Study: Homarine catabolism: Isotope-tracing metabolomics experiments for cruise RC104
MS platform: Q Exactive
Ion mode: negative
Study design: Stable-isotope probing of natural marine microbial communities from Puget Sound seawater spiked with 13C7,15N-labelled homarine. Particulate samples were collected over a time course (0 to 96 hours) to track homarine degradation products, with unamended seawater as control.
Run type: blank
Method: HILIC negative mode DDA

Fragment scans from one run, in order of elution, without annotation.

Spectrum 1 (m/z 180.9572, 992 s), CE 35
masses: [74.9925,140.9644,158.9752,180.9572]
heights: [999,467,157,38]

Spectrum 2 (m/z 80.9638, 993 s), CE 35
masses: [63.9541,64.0180,65.0133,78.9576,80.9639]
heights: [6,23,115,12,999]

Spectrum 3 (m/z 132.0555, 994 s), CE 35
masses: [64.0180,65.0132,67.0289,69.1034,74.9925,81.0445,91.0289,93.0001,105.0446,132.0556]
heights: [64,128,684,41,40,240,999,53,327,945]

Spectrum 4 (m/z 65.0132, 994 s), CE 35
masses: [64.0055,64.9691,65.0133]
heights: [21,7,999]

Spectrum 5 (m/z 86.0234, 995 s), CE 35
masses: [53.2053,66.7109,72.6187,72.6567,72.6594,75.8993,76.8578,79.3518,83.0925,86.0235]
heights: [86,92,102,88,105,90,82,87,90,999]

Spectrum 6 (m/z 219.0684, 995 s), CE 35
masses: [61.9871,63.9252,63.9627,96.9589,98.9545,113.0679,138.9367,152.9539,174.9269,196.9440]
heights: [452,453,466,999,538,475,733,518,443,486]

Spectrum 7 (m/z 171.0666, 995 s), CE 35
masses: [65.0133,81.0444,89.0133,105.0446,106.0397,127.0752,130.0400,131.0814,144.0557,171.0668]
heights: [498,100,269,236,93,105,213,95,448,999]

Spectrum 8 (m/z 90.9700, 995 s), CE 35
masses: [50.0023,59.9660,74.9895,77.9077,90.9701]
heights: [38,10,110,7,999]

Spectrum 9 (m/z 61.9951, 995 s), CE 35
masses: [60.9919,61.9871,61.9952]
heights: [6,999,286]

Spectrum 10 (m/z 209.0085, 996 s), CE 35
masses: [74.9927,121.0283,141.0008,152.9168,165.0184,168.9603,209.0087]
heights: [24,999,24,83,307,52,33]

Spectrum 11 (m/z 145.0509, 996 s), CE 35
masses: [64.0180,65.0132,77.0134,88.9968,90.9704,100.9247,118.0398,145.0509]
heights: [48,57,121,36,40,231,999,392]

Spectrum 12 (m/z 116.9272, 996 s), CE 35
masses: [73.0282,76.9903,90.0085,90.9702,99.9245,116.9273]
heights: [44,7,28,11,210,999]

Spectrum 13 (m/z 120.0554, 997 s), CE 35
masses: [60.9286,61.9872,65.0133,79.0288,81.8998,94.9918,97.9469,120.0556]
heights: [16,84,33,19,16,140,17,999]

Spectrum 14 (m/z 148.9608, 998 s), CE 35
masses: [74.9925,75.9933,106.0398,148.9609]
heights: [557,14,39,999]

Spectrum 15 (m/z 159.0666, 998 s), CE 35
masses: [65.0133,74.9925,78.9176,90.9701,106.0398,118.0399,118.9409,132.0555,136.9515,159.0666]
heights: [154,286,353,119,271,84,999,195,266,217]

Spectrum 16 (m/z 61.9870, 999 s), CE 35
masses: [60.9919,61.9871,61.9951]
heights: [6,999,298]

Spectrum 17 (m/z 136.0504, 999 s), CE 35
masses: [61.9871,65.0133,67.0289,81.0446,93.0332,96.0316,106.0398,109.0395,118.0398,136.0505]
heights: [326,156,211,114,166,412,266,129,259,999]

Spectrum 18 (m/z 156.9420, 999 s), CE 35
masses: [74.9926,90.9701,92.0493,93.0527,130.0400,156.9432]
heights: [39,999,25,122,42,47]

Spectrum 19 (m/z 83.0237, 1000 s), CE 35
masses: [65.0133,68.0004,83.0238]
heights: [17,8,999]

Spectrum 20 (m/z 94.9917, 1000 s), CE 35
masses: [76.9688,94.9917]
heights: [999,490]

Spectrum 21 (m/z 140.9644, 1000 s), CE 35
masses: [63.9613,74.9925,140.9646]
heights: [46,999,26]

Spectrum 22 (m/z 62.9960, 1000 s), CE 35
masses: [60.9919,62.9961]
heights: [7,999]

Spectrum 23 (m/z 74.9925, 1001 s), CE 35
masses: [59.9661,74.9925]
heights: [17,999]

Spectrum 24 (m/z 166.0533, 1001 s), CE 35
masses: [67.0286,79.9561,80.9638,82.0398,90.0085,97.0394,122.0315,123.0556,124.0505,166.0535]
heights: [13,471,31,23,15,29,61,16,41,999]

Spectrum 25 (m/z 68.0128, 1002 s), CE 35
masses: [50.0024,65.9973,68.0129]
heights: [365,28,999]

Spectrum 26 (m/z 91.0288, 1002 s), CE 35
masses: [50.0024,59.9660,64.0180,74.9895,91.0289]
heights: [253,41,52,387,999]

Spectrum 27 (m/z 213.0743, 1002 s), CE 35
masses: [63.9612,64.9690,92.0493,93.0527,136.0427,141.0005,142.0041,147.0998,149.1155,213.0780]
heights: [99,206,25,32,28,35,52,78,116,999]

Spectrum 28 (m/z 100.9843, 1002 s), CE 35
masses: [56.9946,57.0332,58.0287,60.9919,74.9926]
heights: [999,187,902,661,766]

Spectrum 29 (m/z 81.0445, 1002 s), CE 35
masses: [64.0180,65.0133,75.9938,78.9578,81.0445]
heights: [51,166,9,12,999]

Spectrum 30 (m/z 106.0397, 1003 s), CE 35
masses: [64.0180,65.0133,79.0288,106.0398]
heights: [98,140,7,999]

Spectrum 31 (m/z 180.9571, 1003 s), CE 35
masses: [74.9926,140.9646,158.9752,180.9575]
heights: [999,430,157,50]

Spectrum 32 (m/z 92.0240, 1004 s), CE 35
masses: [50.0023,65.0133,75.9133,92.0241]
heights: [70,999,24,745]

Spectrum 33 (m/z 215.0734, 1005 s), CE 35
masses: [65.9570,66.9648,143.9999,144.0081,147.0998,148.9609,149.1155,174.9403,192.9509,215.0735]
heights: [114,215,50,45,86,387,138,94,60,999]

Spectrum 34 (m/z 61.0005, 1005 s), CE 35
masses: [60.9918]
heights: [999]

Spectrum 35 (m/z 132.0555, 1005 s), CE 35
masses: [64.0180,65.0132,67.0289,81.0445,90.0337,91.0289,93.0001,105.0445,106.0399,132.0556]
heights: [74,120,679,211,42,999,53,283,43,886]

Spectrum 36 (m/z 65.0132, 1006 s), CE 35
masses: [64.0055,64.9691,65.0133]
heights: [25,8,999]

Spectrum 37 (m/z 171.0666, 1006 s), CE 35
masses: [65.0133,74.9926,90.9701,91.0289,106.0398,132.0558,132.9833,146.0350,154.9467,154.9588]
heights: [71,308,999,69,36,129,656,83,396,694]

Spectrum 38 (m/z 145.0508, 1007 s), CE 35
masses: [50.9362,65.0132,77.0132,100.9247,101.0598,118.0400,136.1423,145.0510]
heights: [51,61,138,366,49,999,64,435]

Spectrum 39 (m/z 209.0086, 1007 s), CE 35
masses: [121.0284,152.9167,165.0185,168.9606,209.0090]
heights: [999,68,309,59,33]

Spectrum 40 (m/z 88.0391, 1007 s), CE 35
masses: [56.8827,63.9093,71.3783,72.5330,75.8955,76.6860,79.2986,79.3138,83.8055,88.0391]
heights: [96,113,108,99,139,113,121,108,97,999]

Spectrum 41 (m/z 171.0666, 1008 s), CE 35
masses: [65.0133,81.0445,89.0132,105.0445,106.0398,129.0448,130.0400,131.0815,144.0557,171.0668]
heights: [444,109,237,242,77,82,216,79,454,999]

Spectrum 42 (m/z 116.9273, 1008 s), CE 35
masses: [73.0283,90.0085,90.9701,99.9245,116.9273]
heights: [20,36,5,207,999]

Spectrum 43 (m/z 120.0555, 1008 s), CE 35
masses: [61.9871,63.8977,64.0152,65.0133,65.9973,79.0288,83.1148,94.9918,105.0319,120.0555]
heights: [61,16,13,27,15,43,13,121,17,999]

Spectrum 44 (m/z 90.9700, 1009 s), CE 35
masses: [50.0024,59.9660,63.9560,64.0180,65.0133,69.0776,74.9895,90.9701]
heights: [80,8,13,19,7,6,120,999]

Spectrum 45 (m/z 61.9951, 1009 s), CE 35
masses: [60.9919,61.9871,61.9951]
heights: [6,999,308]

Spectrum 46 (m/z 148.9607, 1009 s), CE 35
masses: [65.0133,74.9925,75.9934,87.0076,90.9324,106.0398,108.0551,122.0347,148.9609]
heights: [14,573,13,16,17,46,13,13,999]

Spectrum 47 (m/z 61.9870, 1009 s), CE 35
masses: [60.9919,61.9871,61.9951]
heights: [6,999,306]

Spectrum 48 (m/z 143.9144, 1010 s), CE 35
masses: [99.9245,143.9146]
heights: [999,103]

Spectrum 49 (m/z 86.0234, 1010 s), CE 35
masses: [63.8978,71.9207,86.0235]
heights: [65,71,999]

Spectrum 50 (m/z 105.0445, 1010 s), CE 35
masses: [64.0180,65.0133,75.0152,75.8723,78.0335,90.9703,100.8920,101.9236,102.9223,105.0446]
heights: [246,73,15,18,18,15,15,16,15,999]

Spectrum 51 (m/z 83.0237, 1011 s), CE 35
masses: [65.0132,68.0004,83.0238]
heights: [16,6,999]

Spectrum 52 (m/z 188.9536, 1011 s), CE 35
masses: [56.9946,74.9926,90.9700,106.0398,129.9985,147.0666,148.0506,148.9609,174.9404,188.9536]
heights: [75,184,60,27,32,33,30,999,95,129]

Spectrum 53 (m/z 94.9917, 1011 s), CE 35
masses: [76.9688,94.9918]
heights: [999,517]

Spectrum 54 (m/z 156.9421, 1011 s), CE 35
masses: [65.0133,74.9926,90.9702,92.0494,93.0527,130.0400,156.9430]
heights: [24,42,999,26,129,59,48]

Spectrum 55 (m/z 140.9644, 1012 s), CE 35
masses: [63.9612,74.9925,99.0550,114.0084,140.9643]
heights: [57,999,20,22,24]

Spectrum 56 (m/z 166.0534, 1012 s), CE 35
masses: [79.9561,80.9639,81.0445,82.0398,90.9701,97.0395,109.0396,122.0316,124.0505,166.0535]
heights: [484,38,20,19,15,20,18,39,42,999]

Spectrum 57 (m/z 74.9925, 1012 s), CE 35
masses: [59.9660,72.9918,74.9925]
heights: [14,9,999]

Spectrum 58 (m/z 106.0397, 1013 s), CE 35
masses: [64.0180,65.0133,79.0288,102.9221,106.0398]
heights: [118,154,7,8,999]

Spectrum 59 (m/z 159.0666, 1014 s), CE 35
masses: [65.0133,74.9925,78.9176,90.9701,106.0398,118.0398,118.9408,132.0556,136.9515,159.0666]
heights: [258,292,430,120,507,169,999,331,254,380]

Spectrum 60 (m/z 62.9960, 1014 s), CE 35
masses: [60.9919,62.9961]
heights: [6,999]

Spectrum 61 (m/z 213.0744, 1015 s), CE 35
masses: [63.9612,64.9690,92.0493,93.0527,136.0427,141.0006,142.0041,147.0998,149.1155,213.0779]
heights: [94,196,29,31,26,34,46,75,113,999]

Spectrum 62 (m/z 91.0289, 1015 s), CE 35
masses: [50.0024,59.9661,64.0180,65.0133,74.9895,91.0289]
heights: [265,24,47,31,349,999]

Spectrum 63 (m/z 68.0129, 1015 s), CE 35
masses: [50.0024,65.9973,68.0129]
heights: [374,33,999]

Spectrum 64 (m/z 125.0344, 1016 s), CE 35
masses: [67.0290,69.9261,73.1066,81.0447,106.0331,125.0344]
heights: [999,310,316,322,292,560]

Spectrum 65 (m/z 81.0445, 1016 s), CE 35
masses: [64.0180,65.0133,66.9686,78.9578,81.0446]
heights: [58,177,8,16,999]

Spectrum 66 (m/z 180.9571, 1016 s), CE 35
masses: [74.9926,75.9933,140.9645,158.9753,180.9572]
heights: [999,23,441,172,46]

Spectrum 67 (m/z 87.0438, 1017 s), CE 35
masses: [51.3550,51.6486,66.2970,76.7299,80.4295,87.0439]
heights: [54,50,50,54,61,999]

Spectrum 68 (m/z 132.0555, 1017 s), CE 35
masses: [50.0024,64.0181,65.0133,67.0290,77.0133,81.0446,91.0290,93.0001,105.0446,132.0557]
heights: [40,80,173,687,29,206,999,59,339,950]

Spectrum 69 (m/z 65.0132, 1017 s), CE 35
masses: [64.0054,65.0133]
heights: [23,999]

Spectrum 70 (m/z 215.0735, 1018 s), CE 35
masses: [65.9570,66.9648,93.0526,143.9998,147.0998,148.9608,149.1154,174.9403,192.9508,215.0735]
heights: [118,225,42,47,86,381,132,96,62,999]

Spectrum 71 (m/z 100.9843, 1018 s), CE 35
masses: [56.9946,57.0332,58.0286,60.9918,74.9926]
heights: [783,156,715,314,999]

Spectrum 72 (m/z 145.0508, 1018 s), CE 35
masses: [65.0133,70.0479,77.0133,80.0897,100.9247,101.9228,104.0240,118.0399,127.8760,145.0509]
heights: [51,43,85,36,341,34,36,999,37,386]

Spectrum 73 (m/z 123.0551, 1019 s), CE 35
masses: [56.9946,58.0286,60.9919,64.0181,65.0133,81.0446,82.0285,82.0398,95.0601,123.0552]
heights: [152,179,81,103,117,845,293,66,72,999]

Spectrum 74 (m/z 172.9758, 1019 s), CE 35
masses: [65.0133,74.9925,90.9701,91.0289,132.0556,132.9832,146.0350,154.9467,154.9588,172.9760]
heights: [88,329,999,77,165,625,132,367,744,552]

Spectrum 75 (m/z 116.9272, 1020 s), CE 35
masses: [73.0283,90.0085,99.9245,116.9273]
heights: [19,28,202,999]

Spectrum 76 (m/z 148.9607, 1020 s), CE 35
masses: [74.9925,75.8922,75.9933,106.0398,148.9608]
heights: [573,12,17,32,999]

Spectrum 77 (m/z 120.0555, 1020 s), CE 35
masses: [61.9871,65.0133,65.9972,69.0697,75.8933,76.0227,79.0288,93.0082,94.9918,120.0555]
heights: [37,36,15,12,14,12,37,17,103,999]

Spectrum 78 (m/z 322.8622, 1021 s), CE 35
masses: [222.0881,222.0986,242.9044,256.8904,256.9468,270.9030,282.8979,296.8828,296.9384,322.8626]
heights: [56,66,125,999,73,60,120,742,82,626]

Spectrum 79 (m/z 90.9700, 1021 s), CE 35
masses: [50.0024,59.9661,64.0180,74.9895,82.0823,90.9701]
heights: [86,12,15,132,8,999]

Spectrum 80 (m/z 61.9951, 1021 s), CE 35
masses: [61.9871,61.9951]
heights: [999,302]

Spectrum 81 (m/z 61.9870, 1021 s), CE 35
masses: [60.9919,61.9871,61.9952]
heights: [6,999,310]

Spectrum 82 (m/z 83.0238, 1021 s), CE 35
masses: [56.0004,65.0133,75.9837,83.0238]
heights: [5,12,6,999]

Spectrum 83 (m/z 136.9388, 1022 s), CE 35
masses: [65.9972,67.0288,74.1076,78.9578,93.0333,108.0206,109.0396,110.0348,136.9390]
heights: [27,15,11,21,29,18,13,14,999]

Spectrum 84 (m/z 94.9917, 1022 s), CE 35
masses: [76.9688,94.9917]
heights: [999,585]

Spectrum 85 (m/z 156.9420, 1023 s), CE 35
masses: [74.9925,90.9701,92.0493,93.0527,130.0399,156.9430]
heights: [44,999,30,131,57,47]

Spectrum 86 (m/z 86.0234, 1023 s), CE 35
masses: [55.0757,64.0367,83.0666,86.0235]
heights: [52,75,63,999]

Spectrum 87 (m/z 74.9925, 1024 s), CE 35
masses: [59.9661,74.9926]
heights: [14,999]

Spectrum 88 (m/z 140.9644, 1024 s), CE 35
masses: [63.9612,74.9925,140.9646]
heights: [65,999,22]

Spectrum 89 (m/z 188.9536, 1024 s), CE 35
masses: [56.9945,74.9925,90.9701,106.0399,132.9833,147.0665,148.9608,162.0663,174.9401,188.9535]
heights: [73,160,66,33,24,29,999,22,90,130]

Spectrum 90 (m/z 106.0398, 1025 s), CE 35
masses: [64.0180,65.0133,79.0289,106.0398]
heights: [113,151,8,999]

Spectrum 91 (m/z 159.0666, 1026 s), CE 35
masses: [65.0133,74.9925,78.9176,90.9701,106.0398,118.0398,118.9408,132.0556,136.9515,159.0666]
heights: [346,335,466,152,641,208,999,381,233,551]

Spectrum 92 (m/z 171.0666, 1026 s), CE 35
masses: [65.0132,81.0445,89.0133,105.0445,106.0400,127.0755,129.0448,130.0400,144.0557,171.0667]
heights: [444,87,329,210,95,74,145,205,483,999]

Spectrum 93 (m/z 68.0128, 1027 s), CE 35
masses: [50.0024,65.9973,68.0129]
heights: [408,32,999]

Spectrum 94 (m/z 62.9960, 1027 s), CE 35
masses: [62.9961]
heights: [999]

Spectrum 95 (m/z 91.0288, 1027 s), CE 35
masses: [50.0024,59.9661,64.0180,65.0133,67.0458,69.9096,72.9890,74.9895,75.9609,91.0289]
heights: [199,41,42,45,21,20,21,316,28,999]

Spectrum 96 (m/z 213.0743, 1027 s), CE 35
masses: [63.9612,64.9690,92.0493,93.0526,136.0427,141.0004,142.0041,147.0998,149.1154,213.0779]
heights: [99,203,29,33,30,32,48,77,118,999]

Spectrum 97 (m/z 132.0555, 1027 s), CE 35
masses: [64.0180,65.0132,67.0289,77.0132,81.0445,90.0338,91.0289,93.0001,105.0445,132.0556]
heights: [54,189,661,38,175,32,999,38,280,939]

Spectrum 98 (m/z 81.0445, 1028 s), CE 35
masses: [52.9154,63.9612,64.0163,64.0180,65.0133,78.9578,81.0446]
heights: [8,7,8,53,157,7,999]

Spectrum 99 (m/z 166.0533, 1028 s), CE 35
masses: [67.0288,79.9561,80.9638,81.0444,82.0397,97.0394,109.0396,124.0504,139.0500,166.0534]
heights: [16,419,28,22,20,30,14,45,22,999]

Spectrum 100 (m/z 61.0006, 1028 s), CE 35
masses: [60.9918]
heights: [999]
